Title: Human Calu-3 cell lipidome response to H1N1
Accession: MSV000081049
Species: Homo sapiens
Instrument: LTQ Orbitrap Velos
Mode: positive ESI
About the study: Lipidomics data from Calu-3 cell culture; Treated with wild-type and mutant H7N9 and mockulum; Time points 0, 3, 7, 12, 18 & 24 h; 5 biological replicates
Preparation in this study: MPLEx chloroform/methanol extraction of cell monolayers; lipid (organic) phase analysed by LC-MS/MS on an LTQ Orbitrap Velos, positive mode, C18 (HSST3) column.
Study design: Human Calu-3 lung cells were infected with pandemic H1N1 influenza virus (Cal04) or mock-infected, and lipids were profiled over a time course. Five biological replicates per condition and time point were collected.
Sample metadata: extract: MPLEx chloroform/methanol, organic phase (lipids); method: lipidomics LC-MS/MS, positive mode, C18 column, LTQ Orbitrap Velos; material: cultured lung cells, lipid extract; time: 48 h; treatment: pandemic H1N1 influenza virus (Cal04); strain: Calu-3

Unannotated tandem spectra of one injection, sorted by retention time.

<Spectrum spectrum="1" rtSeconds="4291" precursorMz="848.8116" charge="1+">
<mz_values>264.0872 397.3105 519.1225 524.8536 543.5505 549.5391 551.7103 575.5906 654.9922 814.4666 830.9894 837.3960</mz_values>
<intensity_values>253 197 502 528 231 999 700 642 112 624 709 470</intensity_values>
</Spectrum>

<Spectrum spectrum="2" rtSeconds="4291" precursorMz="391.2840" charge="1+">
<mz_values>143.0909 190.1527 223.2443 233.0962 261.2502 294.2779 373.3199</mz_values>
<intensity_values>313 83 404 503 337 110 999</intensity_values>
</Spectrum>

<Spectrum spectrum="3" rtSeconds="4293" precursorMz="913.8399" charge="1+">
<mz_values>563.5942 564.6945 590.6846 601.6891 603.7347 613.8204 614.5994 628.6278 629.6319 630.6269 631.7244 654.6132 657.7030 658.7266 895.9774 896.9236</mz_values>
<intensity_values>57 85 46 82 115 60 107 52 275 71 334 62 263 43 225 999</intensity_values>
</Spectrum>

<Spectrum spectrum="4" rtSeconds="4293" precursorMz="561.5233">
<mz_values>145.0619 161.1121 163.0753 171.2099 183.2120 187.0829 189.2339 223.2853 263.2905 279.3227 289.2745 291.3464 292.1963 297.1898 299.2088 305.2470 307.3696 309.1245 321.3743 353.2918 355.9820 525.6223 533.5307 543.6744 544.5423</mz_values>
<intensity_values>121 96 181 403 83 166 79 124 790 180 506 287 218 166 85 57 558 223 999 275 136 263 255 243 63</intensity_values>
</Spectrum>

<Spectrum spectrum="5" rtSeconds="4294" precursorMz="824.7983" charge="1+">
<mz_values>95.0860 124.9984 182.9026 184.0731 386.4536 758.9609</mz_values>
<intensity_values>116 73 48 999 57 63</intensity_values>
</Spectrum>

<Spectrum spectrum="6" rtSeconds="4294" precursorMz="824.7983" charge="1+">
<mz_values>294.3537 327.3978 334.0671 361.1794 424.0293 455.3224 467.3971 542.5348 551.3657 572.5892 579.5578 584.6362 628.8237 632.6250 658.4648 751.7006 756.7529 758.7716 764.6014 765.8265 768.6082 780.5095 783.5396 789.9396 791.4249 797.0492 801.0386 811.6431</mz_values>
<intensity_values>114 85 48 52 44 94 172 189 120 92 106 82 62 61 41 96 82 232 147 999 87 242 306 150 118 120 41 109</intensity_values>
</Spectrum>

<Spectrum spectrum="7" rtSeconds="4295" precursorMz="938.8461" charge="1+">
<mz_values>589.7098 591.7179 592.6168 593.5983 627.5569 639.7538 652.6230 653.6891 654.6110 655.6793 921.8715</mz_values>
<intensity_values>164 122 284 227 45 62 73 90 49 86 999</intensity_values>
</Spectrum>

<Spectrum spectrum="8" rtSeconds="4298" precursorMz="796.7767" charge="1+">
<mz_values>109.0996 124.9997 167.0121 184.0730 377.3306 549.6483 551.0596 569.9002 626.5485 667.1007 678.6921 692.4938</mz_values>
<intensity_values>49 66 47 999 49 40 56 43 49 41 49 46</intensity_values>
</Spectrum>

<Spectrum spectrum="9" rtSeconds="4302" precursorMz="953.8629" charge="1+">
<mz_values>253.0038 296.1613 307.0244 311.2915 316.1959 368.4479 369.3572 370.4459 383.4692 511.5279 549.0168 597.3896 602.8170 626.5687 648.6913 669.5546 671.6854 723.6294 743.7227 763.5752 840.9148 852.6494 855.1210 863.8401 872.2611 873.8181 880.1355 890.6519 893.8091 895.4731 896.9650 907.7310 916.9934 918.0626 936.1735 951.9178</mz_values>
<intensity_values>308 160 187 125 812 173 263 365 219 331 319 248 407 222 479 223 999 411 293 197 384 283 365 300 157 243 134 204 242 422 315 380 369 444 471 357</intensity_values>
</Spectrum>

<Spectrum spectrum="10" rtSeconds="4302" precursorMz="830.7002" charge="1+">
<mz_values>184.0553 211.9225 415.3828 475.6835 530.6806 577.5682 578.6169 602.6537 609.3846 689.6010 746.8668 784.8516 795.1796 809.0310 812.1533 812.9490</mz_values>
<intensity_values>999 44 62 91 44 93 47 56 52 123 56 50 67 78 104 196</intensity_values>
</Spectrum>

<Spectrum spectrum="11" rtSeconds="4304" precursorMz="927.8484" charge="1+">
<mz_values>202.8070 327.2220 415.6622 461.8765 491.3118 497.4478 519.6169 554.4799 597.5826 617.6330 627.7166 629.3096 631.6965 642.7544 643.7592 644.7246 645.8324 646.7213 655.4475 659.9684 671.8035 674.7128 690.5763 705.8120 745.8347 751.9994 799.9844 808.4407 830.7463 869.4272 885.2346 898.6003 909.9344 910.9603</mz_values>
<intensity_values>59 205 69 130 117 143 144 254 181 288 109 103 141 117 54 147 445 111 54 94 135 80 133 96 139 74 45 84 50 52 158 138 999 299</intensity_values>
</Spectrum>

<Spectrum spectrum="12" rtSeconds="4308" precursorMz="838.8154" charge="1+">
<mz_values>298.7165 367.2528 431.7927 535.6039 537.5372 538.7306 539.5352 540.2166 542.4188 550.7092 551.5505 554.3442 555.0350 557.5535 561.6044 563.8063 564.7036 565.6163 567.5317 578.7289 579.6782 581.2844 583.6413 599.6447 673.9695 698.9183 740.5203 767.6534 779.7546 781.4259 783.2124 791.7346 809.3870 814.1066 821.1826 821.8334</mz_values>
<intensity_values>72 63 67 106 172 224 123 47 43 45 353 79 48 519 194 85 382 999 120 236 143 80 111 60 45 50 80 87 372 69 57 51 69 49 308 789</intensity_values>
</Spectrum>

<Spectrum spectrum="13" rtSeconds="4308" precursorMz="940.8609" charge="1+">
<mz_values>95.0865 109.1005 116.9686 184.0729 227.0222 235.0303 236.1991 237.1250 315.2661 316.2696 387.1960 387.9841 464.9966 552.7603 641.0495 643.2960 727.7548 759.5054 909.3788 938.1906</mz_values>
<intensity_values>145 110 86 999 93 101 92 90 239 187 458 110 88 95 92 103 100 95 96 119</intensity_values>
</Spectrum>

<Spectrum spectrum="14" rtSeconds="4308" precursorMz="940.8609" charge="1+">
<mz_values>387.3264 563.5869 591.6197 592.6129 593.7174 612.6408 613.6298 640.6852 641.7173 655.7197 656.7375 684.5614 880.7570 881.9833 923.2433 923.9242</mz_values>
<intensity_values>61 73 86 205 124 43 68 45 88 105 100 44 324 64 208 999</intensity_values>
</Spectrum>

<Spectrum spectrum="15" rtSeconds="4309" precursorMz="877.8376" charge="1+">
<mz_values>415.0337 536.8268 550.5970 577.4485 578.6433 579.5381 609.9344 635.4999 637.3435 721.7687 813.0010 842.0674 861.0691</mz_values>
<intensity_values>144 96 211 360 999 117 794 218 124 156 152 621 483</intensity_values>
</Spectrum>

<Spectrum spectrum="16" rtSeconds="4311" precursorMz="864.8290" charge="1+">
<mz_values>224.1524 551.6620 563.7445 564.6752 565.6532 569.6349 579.5781 590.7486 591.5957 592.5301 593.7046 845.0339 847.0116 847.9259</mz_values>
<intensity_values>45 45 219 189 284 65 76 279 827 70 42 73 116 999</intensity_values>
</Spectrum>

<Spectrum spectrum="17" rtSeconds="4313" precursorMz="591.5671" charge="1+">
<mz_values>123.0143 125.1607 136.1311 137.1774 142.1468 151.1356 155.1642 164.1975 169.1865 192.1940 206.2627 207.2427 208.1684 219.2186 220.2239 233.1995 247.2181 248.2696 253.2561 265.3324 266.2250 289.3448 291.3622 307.3341 308.3554 309.3578 323.3570 324.2352 335.3141 337.2881 517.6831 554.6801</mz_values>
<intensity_values>106 75 49 78 50 54 93 72 77 183 72 62 43 191 152 91 67 168 46 211 89 193 226 919 999 551 163 135 221 85 51 53</intensity_values>
</Spectrum>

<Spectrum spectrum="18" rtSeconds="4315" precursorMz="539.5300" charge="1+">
<mz_values>108.0066 155.1215 167.1073 177.1072 183.1690 184.1823 185.0806 226.2830 240.2321 263.1754 282.1870 299.2524 467.1721</mz_values>
<intensity_values>200 172 117 119 201 88 166 435 248 202 999 202 118</intensity_values>
</Spectrum>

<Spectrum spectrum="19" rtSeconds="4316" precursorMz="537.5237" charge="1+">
<mz_values>113.1304 127.1286 137.1837 141.0682 151.1292 169.2162 183.1812 225.2202 239.1543 263.2973 281.3037 297.3206 504.3212 519.1213 520.2625 521.2267</mz_values>
<intensity_values>51 42 46 218 45 154 49 514 178 343 999 510 107 43 229 100</intensity_values>
</Spectrum>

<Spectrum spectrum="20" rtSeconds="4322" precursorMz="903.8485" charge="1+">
<mz_values>341.4121 534.2853 578.7202 601.5933 602.6463 603.7242 604.5760 606.7700 629.6663 631.1292 886.9888</mz_values>
<intensity_values>72 44 74 53 162 275 999 213 47 59 565</intensity_values>
</Spectrum>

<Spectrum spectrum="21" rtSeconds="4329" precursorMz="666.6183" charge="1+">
<mz_values>191.0683 193.1135 278.2818 306.2147 338.9777 346.2728 378.3938 384.8323 398.2790 414.8814 438.2259 440.3860 486.7884 516.1829 523.4478 554.7302 555.4999 600.7126 608.0808 621.4246 648.4863</mz_values>
<intensity_values>221 269 225 603 545 399 240 308 999 180 349 278 348 380 592 294 396 236 729 378 632</intensity_values>
</Spectrum>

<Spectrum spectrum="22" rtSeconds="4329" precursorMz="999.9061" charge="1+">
<mz_values>254.0785 369.2454 409.4121 421.4670 443.4627 445.2783 464.3295 522.2275 578.5530 591.9393 597.2145 605.7107 606.5510 630.7201 631.7694 686.5482 687.7220 689.3041 714.4360 715.9001 716.6450 741.4769 762.6508 812.5851 830.9880 856.1277 924.8417 939.9738 943.0148 954.2336 957.9243 963.9854 969.1995 980.9752 982.1200 983.1705</mz_values>
<intensity_values>118 133 106 157 130 104 100 142 101 152 256 98 161 164 296 251 127 177 105 104 148 186 133 326 103 136 122 237 268 124 139 129 152 999 643 420</intensity_values>
</Spectrum>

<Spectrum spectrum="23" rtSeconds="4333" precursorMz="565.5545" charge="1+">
<mz_values>113.1102 123.0977 155.1501 156.1938 169.2037 183.1764 197.1396 211.2108 225.2448 253.2777 263.2441 281.3064 282.3412 291.2352 297.3476 299.3377 309.3534 310.3415 324.3930 325.3894 327.3494 505.4577 507.2645 533.4487 547.4301 548.4458</mz_values>
<intensity_values>50 66 148 51 145 196 59 97 66 336 42 424 154 193 207 108 999 104 44 41 116 51 94 57 150 169</intensity_values>
</Spectrum>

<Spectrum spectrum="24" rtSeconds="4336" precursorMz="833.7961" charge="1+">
<mz_values>537.6221 549.5770 551.5608 563.6339 565.6140 577.5995 591.6914 605.7260</mz_values>
<intensity_values>96 48 196 334 153 999 101 45</intensity_values>
</Spectrum>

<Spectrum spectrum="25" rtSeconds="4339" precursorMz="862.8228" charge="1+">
<mz_values>214.2531 286.8497 296.0673 297.9661 472.4375 483.3073 495.6805 504.2057 526.6846 538.8130 547.5903 551.2267 589.6713 605.5951 649.8629 707.5876 729.9491 752.8765 770.4121 799.8779 800.9982 807.2167 819.6155 845.1655 847.0663 850.7456</mz_values>
<intensity_values>127 133 189 121 442 326 267 171 223 114 452 126 999 446 382 179 213 393 954 519 547 592 501 431 291 249</intensity_values>
</Spectrum>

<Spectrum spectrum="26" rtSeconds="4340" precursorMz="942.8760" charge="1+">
<mz_values>591.7333 592.6338 593.6583 615.7280 643.8245 655.7341 686.7067 882.7446 907.9526 925.0565 925.9119</mz_values>
<intensity_values>49 96 140 91 46 48 84 40 50 170 999</intensity_values>
</Spectrum>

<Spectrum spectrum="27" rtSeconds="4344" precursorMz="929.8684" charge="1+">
<mz_values>383.3262 437.1907 442.4442 509.3424 514.4369 549.5161 553.6453 573.7422 577.5594 580.6626 606.0030 630.5492 633.6877 638.8530 655.6479 673.6973 720.4653 729.8885 746.6212 832.2037 832.8997 839.7991 843.8604 860.7863 868.4553 869.5889 870.9875 873.7075 892.9270 894.8130 904.6541 908.1359 911.0464 912.1292 912.9542 919.7079</mz_values>
<intensity_values>145 175 260 291 241 142 415 259 254 276 140 489 145 178 238 567 244 160 373 344 175 490 197 220 266 463 953 244 441 622 239 353 876 999 197 182</intensity_values>
</Spectrum>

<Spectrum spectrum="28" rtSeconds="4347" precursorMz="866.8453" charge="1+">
<mz_values>509.5144 537.8334 538.7780 539.5762 563.6657 564.6400 565.6028 566.7557 567.7452 579.6467 580.6005 581.6403 583.7240 585.5836 591.6512 592.7304 593.6790 607.2448 607.8574 611.6595 621.8513 807.1420 848.0406 849.2037 849.9038</mz_values>
<intensity_values>45 52 158 65 150 79 309 209 264 111 48 56 52 151 175 621 912 86 45 60 44 66 40 259 999</intensity_values>
</Spectrum>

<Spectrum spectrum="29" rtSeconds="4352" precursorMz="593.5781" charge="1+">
<mz_values>127.1438 136.0854 138.8749 169.1734 170.1748 184.2337 193.1942 194.2020 197.0896 208.2158 209.2283 221.1749 226.2637 241.2804 263.2890 265.3062 282.1820 283.2593 289.3280 290.2836 294.3133 295.8291 298.3336 307.3055 308.3615 309.2922 310.3236 311.3619 324.2831 325.3190 326.2258 335.3836 336.3799 337.3459 351.3945 364.4355</mz_values>
<intensity_values>189 167 116 207 127 128 126 214 320 109 123 121 104 123 347 141 200 184 443 365 123 138 142 421 949 999 493 378 379 131 142 274 547 132 157 142</intensity_values>
</Spectrum>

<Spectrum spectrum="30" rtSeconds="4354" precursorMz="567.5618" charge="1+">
<mz_values>127.0750 129.1693 137.0870 141.0791 143.1800 149.1182 165.1924 169.2196 171.1923 180.1993 183.1783 184.1869 185.1608 227.2578 253.2601 254.2719 255.2713 257.1765 264.8265 268.2629 275.3052 282.3444 291.2686 293.2232 297.2784 299.3525 309.3578 310.3453 311.3701 325.3068 331.8835 392.3265 535.7524 559.2077</mz_values>
<intensity_values>398 76 204 620 52 150 79 224 94 94 466 232 293 145 186 125 118 85 75 43 77 650 88 53 206 181 760 999 795 157 96 41 166 50</intensity_values>
</Spectrum>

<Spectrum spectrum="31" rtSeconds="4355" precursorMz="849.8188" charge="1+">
<mz_values>257.2767 514.9247 537.5898 538.8760 550.6382 553.6020 563.8225 564.7587 565.7300 566.6771 567.7413 576.5416 578.7338 579.6393 580.5312 581.6544 591.6434 592.6566 593.6888 606.7845 621.2080 635.6962 683.5609 751.6780 796.9175 831.6034 832.8660</mz_values>
<intensity_values>51 45 93 98 143 64 205 426 438 82 335 54 72 63 44 65 131 999 744 70 43 67 93 46 49 97 77</intensity_values>
</Spectrum>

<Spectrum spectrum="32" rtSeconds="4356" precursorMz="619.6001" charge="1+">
<mz_values>137.1749 151.1572 163.1903 165.2105 178.0598 193.0782 204.1334 211.2248 219.2047 221.2195 223.0879 249.2426 261.1565 263.3080 275.2338 279.2769 289.3059 291.3582 307.3622 308.3718 309.2837 317.3531 323.3708 333.2330 335.2241 345.4023 346.4277 373.7933 375.2314 379.4582 389.1645 391.3913 421.7495 545.7142 583.7855 607.6023</mz_values>
<intensity_values>358 170 333 493 104 284 120 187 377 154 175 172 344 139 219 214 402 171 999 349 350 107 280 145 187 641 111 148 295 293 107 718 115 106 137 198</intensity_values>
</Spectrum>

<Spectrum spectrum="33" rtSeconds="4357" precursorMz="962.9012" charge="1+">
<mz_values>550.5816 551.6116 577.6000 578.6028 579.5609 580.5454 605.6378 606.6372 607.7002 632.6241 633.6661 634.6958 635.6558 660.6577 661.6801 662.6669 663.6819 687.7524 688.6835 689.6945 944.8457 945.9263</mz_values>
<intensity_values>53 69 251 883 613 56 113 231 215 47 89 150 139 172 401 822 999 171 531 703 118 644</intensity_values>
</Spectrum>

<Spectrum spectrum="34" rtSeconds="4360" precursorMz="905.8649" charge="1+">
<mz_values>184.1421 297.0109 341.3185 384.3783 549.6157 550.5186 577.4548 578.6525 603.6513 604.6868 605.6970 606.6816 607.4731 608.9170 621.8455 623.4750 631.6804 632.7653 648.5478 674.6696 806.8755 870.8884 888.0536 889.0164 894.6506</mz_values>
<intensity_values>54 43 59 45 45 40 129 445 357 772 249 999 60 106 50 135 100 223 117 59 47 98 70 596 41</intensity_values>
</Spectrum>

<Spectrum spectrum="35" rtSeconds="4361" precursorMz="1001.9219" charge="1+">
<mz_values>261.8568 269.9485 425.0553 474.9471 502.9197 591.8688 596.8523 613.5007 630.1367 646.8474 649.5710 659.8480 672.7786 678.8899 688.9680 691.8826 715.1602 726.8854 776.6320 811.7238 828.3295 835.1667 850.7388 862.3236 897.5060 927.9628 955.7749 958.9811 961.3311 962.0372 963.1860 969.6428 985.1732 1001.9176</mz_values>
<intensity_values>84 18 29 19 16 58 98 43 16 46 19 38 28 53 77 32 13 85 69 56 29 20 14 147 54 71 38 54 37 53 101 31 95 999</intensity_values>
</Spectrum>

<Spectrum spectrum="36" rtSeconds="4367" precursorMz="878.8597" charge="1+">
<mz_values>275.8608 302.0894 413.4613 453.7158 479.7475 497.2520 526.3413 537.1299 579.5615 580.7769 583.4374 597.6417 605.6531 625.3390 652.8549 721.5031 807.8269 819.9139 820.7086 821.9033 842.0505 846.1669 861.8688 862.8978</mz_values>
<intensity_values>78 273 156 134 109 99 120 87 181 409 362 264 69 119 291 55 84 76 114 154 185 421 999 941</intensity_values>
</Spectrum>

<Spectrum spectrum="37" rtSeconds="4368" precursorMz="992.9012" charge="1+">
<mz_values>109.1012 122.0921 152.8212 205.7641 249.0019 262.0378 398.9938 399.9953 400.9948 411.3865 436.8448 604.5433 619.2982 622.9630 626.5184 640.9780 641.9879 688.6321 709.6126 710.6145 711.6120 953.2655</mz_values>
<intensity_values>325 178 187 203 209 182 498 516 498 171 185 271 191 273 270 635 223 643 406 999 258 197</intensity_values>
</Spectrum>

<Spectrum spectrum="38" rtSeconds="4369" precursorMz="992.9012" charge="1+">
<mz_values>597.5892 598.6371 599.6400 623.5734 624.6925 625.6396 626.6313 627.7468 647.7808 653.6771 681.8101 683.7149 684.7205 687.6815 688.7405 707.7601 708.7235 709.6670 710.7684 711.7042 712.7932 735.7495 736.7865 737.7750 976.0027</mz_values>
<intensity_values>151 84 124 106 78 539 244 58 592 80 74 78 53 64 40 229 95 999 609 342 112 276 90 96 360</intensity_values>
</Spectrum>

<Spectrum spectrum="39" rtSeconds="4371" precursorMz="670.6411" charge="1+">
<mz_values>198.1878 292.1610 307.2902 333.3713 345.2202 376.3737 387.2651 391.2939 396.4089 401.3575 407.2805 411.3743 423.0728 427.8065 443.5205 451.5547 466.4701 470.3376 494.5694 525.4976 530.6390 537.5488 564.4752 589.6804 600.7113 610.5845 611.5190 612.8471 614.4545 630.4898 639.6154 652.6826 653.6638 654.4906 662.5200 665.4932</mz_values>
<intensity_values>130 139 125 127 134 129 203 237 137 147 153 132 158 152 169 179 178 182 131 223 197 167 578 161 156 478 307 388 584 132 171 999 477 262 270 129</intensity_values>
</Spectrum>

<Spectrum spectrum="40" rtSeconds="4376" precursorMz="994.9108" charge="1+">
<mz_values>367.2622 472.4276 497.4443 598.8033 599.6292 619.8807 623.6370 624.5659 625.5919 626.5388 627.6537 628.5502 639.5955 647.7552 649.6173 662.6933 710.8715 711.7834 712.7699 713.7850 735.9076 738.6246 766.0227 797.8531 811.8533 868.0106 882.3234 909.9805 934.4343 948.1429 953.2018 965.1082 971.3999 976.4310 977.2661 978.0702</mz_values>
<intensity_values>95 87 94 118 152 101 77 365 399 338 151 79 140 315 83 85 83 457 220 210 106 133 100 89 166 116 184 107 297 89 210 82 86 844 292 999</intensity_values>
</Spectrum>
